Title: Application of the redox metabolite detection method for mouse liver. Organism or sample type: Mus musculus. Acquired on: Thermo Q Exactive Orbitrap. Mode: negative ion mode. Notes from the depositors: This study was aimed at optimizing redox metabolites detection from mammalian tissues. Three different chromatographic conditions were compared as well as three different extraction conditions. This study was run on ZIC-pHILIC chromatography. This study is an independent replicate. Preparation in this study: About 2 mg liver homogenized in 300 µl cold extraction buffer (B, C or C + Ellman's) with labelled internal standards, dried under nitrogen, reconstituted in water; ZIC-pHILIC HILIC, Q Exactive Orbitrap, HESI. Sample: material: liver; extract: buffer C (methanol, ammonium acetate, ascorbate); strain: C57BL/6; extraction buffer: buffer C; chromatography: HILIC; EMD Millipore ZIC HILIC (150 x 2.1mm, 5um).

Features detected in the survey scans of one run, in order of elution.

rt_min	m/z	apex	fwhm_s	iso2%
8.43	305.052	4.0e4	6	-
8.43	196.011	2.8e4	8	-
8.43	234.158	2.5e4	7	-
8.43	294.135	2.1e4	14	-
8.45	206.031	1.5e5	42	-
8.45	83.014	1.0e5	44	-
8.45	397.116	4.5e4	8	-
8.45	96.009	2.7e4	12	-
8.45	127.999	2.6e4	23	-
8.47	369.122	8.9e4	8	-
8.48	376.137	1.8e5	12	-
8.48	353.073	1.5e5	24	-
8.48	154.015	3.4e4	39	-
8.48	94.993	3.2e4	8	-
8.48	361.008	3.0e4	18	-
8.48	221.118	2.8e4	6	-
8.48	144.002	2.7e4	9	-
8.48	100.004	2.5e4	9	-
8.48	162.041	2.4e4	14	-
8.48	464.991	2.3e4	8	-
8.48	107.934	2.1e4	11	-
8.50	115.040	1.5e5	57	-
8.50	96.977	1.1e5	8	-
8.50	239.115	3.7e4	11	-
8.50	132.067	3.5e4	11	-
8.50	348.029	3.4e4	14	-
8.50	72.993	3.3e4	17	-
8.50	300.040	3.3e4	27	-
8.50	233.191	2.9e4	13	-
8.50	125.097	2.8e4	24	-
8.50	75.045	2.3e4	11	-
8.53	307.084	6.1e4	8	-
8.53	125.061	3.2e4	27	-
8.53	211.134	2.9e4	38	-
8.53	337.206	2.5e4	5	-
8.55	283.030	1.9e5	25	-
8.55	168.082	1.4e5	183	-
8.55	323.079	7.2e4	14	-
8.55	463.093	6.5e4	19	-
8.55	223.028	5.8e4	45	-
8.55	141.980	4.9e4	15	-
8.55	159.066	4.4e4	39	-
8.55	293.051	4.2e4	18	-
8.55	187.061	4.0e4	24	-
8.55	378.085	3.6e4	15	-
8.55	385.116	3.5e4	11	-
8.55	135.945	3.2e4	26	-
8.55	213.002	2.6e4	21	-
8.55	123.009	2.3e4	9	-
8.55	445.083	2.1e4	6	-
8.58	95.980	1.9e5	226	-
8.58	280.029	5.6e4	9	-
8.58	169.992	4.8e4	26	-
8.58	257.026	4.7e4	7	-
8.58	289.054	3.9e4	15	-
8.58	310.078	3.9e4	10	-
8.58	152.035	3.5e4	197	-
8.58	347.060	3.2e4	13	-
8.58	223.134	3.1e4	9	-
8.58	406.093	2.4e4	7	-
8.58	353.201	2.3e4	6	-
8.58	369.068	2.3e4	8	-
8.58	336.092	2.1e4	7	-
8.58	391.050	2.0e4	15	-
8.60	297.153	9.2e4	12	-
8.60	195.034	9.2e4	12	-
8.60	312.172	7.0e4	3	-
8.60	383.081	5.1e4	4	-
8.60	309.174	4.9e4	17	-
8.60	105.936	4.2e4	31	-
8.60	93.018	3.4e4	7	-
8.60	299.036	3.4e4	7	-
8.60	322.083	3.0e4	6	-
8.60	347.103	2.8e4	4	-
8.60	227.129	2.8e4	6	-
8.60	327.180	2.5e4	4	-
8.60	344.979	2.3e4	4	-
8.60	517.211	2.0e4	3	-
8.60	321.081	2.0e4	4	-
8.60	316.115	2.0e4	7	-
8.63	299.025	1.7e5	16	-
8.63	242.052	1.1e5	9	-
8.63	417.071	5.5e4	13	-
8.63	167.045	5.1e4	13	-
8.63	205.052	4.5e4	17	-
8.63	389.084	4.5e4	4	-
8.63	154.947	4.2e4	26	-
8.63	241.145	3.8e4	4	-
8.63	162.049	3.5e4	9	-
8.63	86.970	3.5e4	7	-
8.63	100.040	3.2e4	36	-
8.63	239.202	3.2e4	6	-
8.63	395.013	2.9e4	4	-
8.63	251.009	2.8e4	15	-
8.63	292.067	2.7e4	10	-
8.63	263.040	2.3e4	3	-
8.65	219.071	1.5e5	12	-
8.65	405.090	1.4e5	12	-
8.65	388.082	9.8e4	16	-
8.65	461.131	4.3e4	10	-
8.65	372.102	4.1e4	9	-
8.65	354.076	3.3e4	17	-
8.65	112.040	3.0e4	6	-
8.65	479.088	2.9e4	15	-
8.65	384.079	2.7e4	6	-
8.65	277.041	2.7e4	7	-
8.65	478.092	2.5e4	7	-
8.65	570.155	2.5e4	4	-
8.65	393.084	2.4e4	4	-
8.65	293.019	2.3e4	7	-
8.65	233.007	2.2e4	6	-
8.65	298.156	2.2e4	3	-
8.68	394.081	8.8e4	10	-
8.68	144.038	5.8e4	13	-
8.68	453.092	4.7e4	10	-
8.68	298.029	4.5e4	16	-
8.68	409.061	3.9e4	15	-
8.68	396.068	3.8e4	16	-
8.68	86.033	3.7e4	13	-
8.68	236.174	3.6e4	6	-
8.68	299.118	3.1e4	4	-
8.68	223.134	3.0e4	4	-
8.68	321.211	2.7e4	4	-
8.68	326.076	2.5e4	4	-
8.70	93.035	1.9e5	72	-
8.70	153.017	1.3e5	25	-
8.70	96.977	1.2e5	12	-
8.70	191.067	8.2e4	16	-
8.70	339.074	6.9e4	13	-
8.70	375.115	5.6e4	6	-
8.70	546.172	5.3e4	18	-
8.70	290.125	4.9e4	9	-
8.70	267.072	4.8e4	9	-
8.70	159.066	4.2e4	10	-
8.70	96.985	3.7e4	6	-
8.70	261.059	3.3e4	15	-
8.70	245.114	3.1e4	13	-
8.70	401.112	2.6e4	7	-
8.72	687.106	5.0e4	12	-
8.73	334.126	1.5e5	8	-
8.73	368.089	1.3e5	8	-
8.73	141.017	1.2e5	28	-
8.73	84.009	8.4e4	120	-
8.73	421.587	8.4e4	9	-
8.73	563.165	8.1e4	15	-
8.73	122.025	7.2e4	9	-
8.73	103.999	6.8e4	21	-
8.73	97.029	6.0e4	16	-
8.73	226.039	5.9e4	4	-
8.73	159.030	5.2e4	15	-
8.73	571.150	5.0e4	6	-
8.73	282.034	4.8e4	22	-
8.73	221.047	4.7e4	9	-
8.73	185.118	4.5e4	10	-
8.73	375.078	3.9e4	9	-
8.73	146.961	3.6e4	10	-
8.73	269.088	3.5e4	9	-
8.73	370.100	3.4e4	13	-
8.73	221.182	3.4e4	7	-
8.73	270.109	3.3e4	3	-
8.73	445.082	3.1e4	6	-
8.73	354.076	3.1e4	4	-
8.73	258.047	3.0e4	9	-
8.73	236.005	3.0e4	4	-
8.73	410.075	2.8e4	4	-
8.73	559.133	2.7e4	9	-
8.73	249.171	2.7e4	6	-
8.73	338.077	2.2e4	4	-
8.75	216.036	9.9e4	21	-
8.75	163.073	8.4e4	10	-
8.75	137.036	6.9e4	15	-
8.75	181.029	6.3e4	9	-
8.75	220.147	5.4e4	9	-
8.75	357.068	5.1e4	12	-
8.75	270.003	4.0e4	13	-
8.75	248.065	3.7e4	7	-
8.75	331.114	3.3e4	6	-
8.75	266.151	2.7e4	4	-
8.75	562.168	2.3e4	10	-
8.75	283.257	2.2e4	3	-
8.77	369.110	6.2e4	21	-
8.77	332.084	4.2e4	12	-
8.77	412.091	3.0e4	12	-
8.77	366.056	2.2e4	9	-
8.78	352.094	1.5e5	13	-
8.78	397.080	1.1e5	12	-
8.78	125.001	9.8e4	9	-
8.78	135.045	8.3e4	13	-
8.78	354.093	7.5e4	15	-
8.78	231.099	6.5e4	6	-
8.78	413.076	6.2e4	12	-
8.78	229.988	5.2e4	10	-
8.78	360.123	4.9e4	15	-
8.78	351.074	4.9e4	16	-
8.78	273.007	4.3e4	12	-
8.78	310.078	4.1e4	3	-
8.78	311.106	3.8e4	9	-
8.78	73.792	3.7e4	7	-
8.78	355.052	3.3e4	7	-
8.78	321.047	3.0e4	4	-
8.78	328.079	2.7e4	10	-
8.78	294.180	2.7e4	9	-
8.78	271.998	2.4e4	4	-
8.78	331.072	2.3e4	3	-
8.78	223.134	2.1e4	6	-
8.80	394.068	9.9e4	15	-
8.80	393.542	4.4e4	4	-
8.80	280.207	2.0e4	4	-
8.80	227.993	1.7e5	12	-
8.80	151.040	1.6e5	129	-
8.80	383.048	1.3e5	9	-
8.80	143.071	1.0e5	207	-
8.80	352.077	8.6e4	6	-
8.80	305.064	7.0e4	9	-
8.80	294.029	6.8e4	12	-
8.80	393.065	6.8e4	6	-
8.80	99.045	6.2e4	12	-
8.80	155.059	5.0e4	6	-
8.80	73.793	4.0e4	7	-
8.80	396.083	4.0e4	9	-
8.80	565.120	3.5e4	7	-
8.80	615.182	3.0e4	6	-
8.80	233.191	3.0e4	6	-
8.80	278.002	2.9e4	3	-
8.80	289.117	2.9e4	10	-
8.80	401.058	2.8e4	4	-
8.80	397.045	2.7e4	6	-
8.80	385.117	2.7e4	3	-
8.80	249.170	2.6e4	6	-
8.83	143.556	1.8e5	15	-
8.83	341.073	1.7e5	8	-
8.83	339.057	9.0e4	9	-
8.83	102.028	8.5e4	19	-
8.83	395.021	7.1e4	4	-
8.83	472.582	4.4e4	4	-
8.83	224.083	3.9e4	6	-
8.83	392.065	3.6e4	4	-
8.83	239.140	3.3e4	6	-
8.83	347.043	2.8e4	6	-
8.83	374.054	2.7e4	10	-
8.83	263.071	2.7e4	4	-
8.83	297.244	2.7e4	4	-
8.83	280.236	2.6e4	7	-
8.83	327.180	2.4e4	4	-
8.83	369.046	2.0e4	4	-
8.85	245.013	3.6e4	6	-
8.85	349.059	2.0e5	9	-
8.85	130.051	1.6e5	18	-
8.85	372.031	1.2e5	7	-
8.85	197.987	8.0e4	6	-
8.85	310.126	7.3e4	9	-
8.85	520.035	7.0e4	7	-
8.85	349.042	6.4e4	9	-
8.85	269.028	5.6e4	6	-
8.85	319.048	4.8e4	4	-
8.85	486.134	4.5e4	4	-
8.85	441.052	3.9e4	4	-
8.85	346.126	3.9e4	9	-
8.85	470.061	3.9e4	10	-
8.85	541.083	3.5e4	4	-
8.85	239.202	3.1e4	4	-
8.85	294.180	3.1e4	4	-
8.85	305.051	3.0e4	6	-
8.85	277.145	2.8e4	4	-
8.85	337.042	2.8e4	4	-
8.87	571.054	6.6e4	7	-
8.88	174.998	8.8e4	7	-
8.88	413.135	6.3e4	7	-
8.88	149.097	4.9e4	174	-
8.90	381.543	1.9e5	6	-
8.90	130.062	1.6e5	13	-
8.90	235.170	1.1e5	180	-
8.90	234.696	8.5e4	4	-
8.90	315.023	8.2e4	9	-
8.90	469.018	6.9e4	6	-
8.90	255.364	4.4e4	4	-
8.93	161.009	1.8e5	15	-
8.93	96.977	1.6e5	15	-
8.93	321.014	1.2e5	9	-
8.93	323.025	8.9e4	4	-
8.93	394.966	8.6e4	4	-
8.93	319.100	6.4e4	12	-
8.93	239.059	6.4e4	4	-
8.93	362.050	5.2e4	4	-
8.93	278.002	4.8e4	4	-
8.94	359.020	2.5e4	6	-
8.95	487.201	2.0e5	9	-
8.95	515.232	1.5e5	7	-
8.95	138.020	1.5e5	12	-
8.95	148.033	1.1e5	13	-
8.95	437.020	1.0e5	4	-
8.95	392.052	8.4e4	10	-
8.95	530.073	8.1e4	4	-
8.95	389.014	7.7e4	7	-
8.95	356.031	7.2e4	4	-
8.95	328.117	7.2e4	11	-
8.95	386.015	7.1e4	4	-
8.95	393.535	6.6e4	4	-
8.95	306.077	6.4e4	4	-
8.95	346.560	6.4e4	4	-
8.95	396.020	5.4e4	4	-
8.97	441.181	1.8e5	19	-
8.97	353.096	1.7e5	13	-
8.97	228.081	1.7e5	6	-
8.97	102.020	1.7e5	21	-
8.97	234.697	1.5e5	4	-
8.97	404.113	1.2e5	4	-
8.97	521.080	1.2e5	7	-
8.97	469.211	1.1e5	6	-
8.97	242.080	1.1e5	9	-
8.97	357.027	1.1e5	12	-
8.97	382.114	8.8e4	4	-
8.97	346.028	8.5e4	4	-
8.97	231.099	8.2e4	4	-
8.97	382.063	6.7e4	3	-
9.00	115.040	2.0e5	288	-
9.00	350.049	1.8e5	22	-
9.00	376.041	1.2e5	4	-
9.00	390.049	1.0e5	4	-
9.00	502.220	8.5e4	4	-
9.00	226.049	7.9e4	4	-
9.00	330.999	7.1e4	4	-
9.00	473.186	6.3e4	4	-
9.00	516.236	6.2e4	4	-
9.02	603.159	2.7e4	12	-
9.02	424.033	2.5e4	15	-
9.02	72.993	2.0e5	27	-
9.02	117.008	1.8e5	19	-
9.02	368.038	1.4e5	4	-
9.02	250.026	1.2e5	4	-
9.02	618.071	1.1e5	4	-
9.02	316.035	1.0e5	6	-
9.04	631.142	2.3e4	13	-
9.05	297.047	1.3e5	4	-
9.05	359.120	1.1e5	4	-
9.05	608.160	1.0e5	13	-
9.05	386.066	9.0e4	4	-
9.07	526.119	3.4e4	16	-
9.07	351.080	2.9e4	21	-
9.07	228.205	1.2e5	4	-
9.07	549.060	1.1e5	4	-
9.07	501.047	1.1e5	14	-
9.07	375.004	1.1e5	4	-
9.07	253.057	9.8e4	4	-
9.09	346.074	5.4e4	12	-
9.09	346.085	3.3e4	13	-
9.09	300.056	2.8e4	10	-
9.10	346.034	1.6e5	12	-
9.10	473.066	1.5e5	12	-
9.10	694.128	1.5e5	13	-
9.10	463.001	1.2e5	4	-
9.10	433.132	1.1e5	4	-
9.10	396.020	1.0e5	4	-
9.10	234.992	9.1e4	4	-
9.10	626.065	8.7e4	4	-
9.12	535.075	2.7e4	16	-
9.12	596.086	1.9e5	13	-
9.12	373.028	1.0e5	4	-
9.12	538.083	9.8e4	4	-
9.12	514.020	9.6e4	4	-
9.12	349.064	8.2e4	4	-
9.12	339.057	7.2e4	4	-
9.15	391.033	1.0e5	7	-
9.15	323.025	9.4e4	7	-
9.17	106.981	1.7e5	15	-
9.17	393.013	1.0e5	4	-
9.17	502.220	9.2e4	4	-
9.17	349.043	9.1e4	4	-
9.17	396.019	8.5e4	4	-
9.20	521.033	1.7e5	11	-
9.20	108.012	1.2e5	9	-
9.20	250.026	1.2e5	8	-
9.20	392.053	1.1e5	4	-
9.20	249.150	1.0e5	54	-
9.20	396.006	5.2e4	4	-
9.22	267.072	1.6e5	14	-
9.22	912.136	1.4e5	7	-
9.22	297.047	1.0e5	6	-
9.22	380.073	9.9e4	12	-
9.22	500.054	9.8e4	9	-
9.22	166.054	8.9e4	28	-
9.22	253.057	7.0e4	11	-
9.22	135.045	6.0e4	7	-
9.22	325.125	5.9e4	4	-
9.22	473.186	5.6e4	4	-
9.22	442.183	5.3e4	4	-
9.22	326.188	5.3e4	4	-
9.24	646.050	3.2e4	19	-
9.24	151.040	1.6e5	59	-
9.24	261.150	1.2e5	183	-
9.24	125.024	8.7e4	7	-
9.24	411.984	7.1e4	6	-
9.24	305.212	4.7e4	4	-
9.24	374.054	4.6e4	4	-
9.24	266.151	4.3e4	4	-
9.24	550.067	4.1e4	4	-
9.27	378.073	2.0e5	13	-
9.27	278.999	1.5e5	24	-
9.27	84.009	9.2e4	414	-
9.27	347.043	6.9e4	4	-
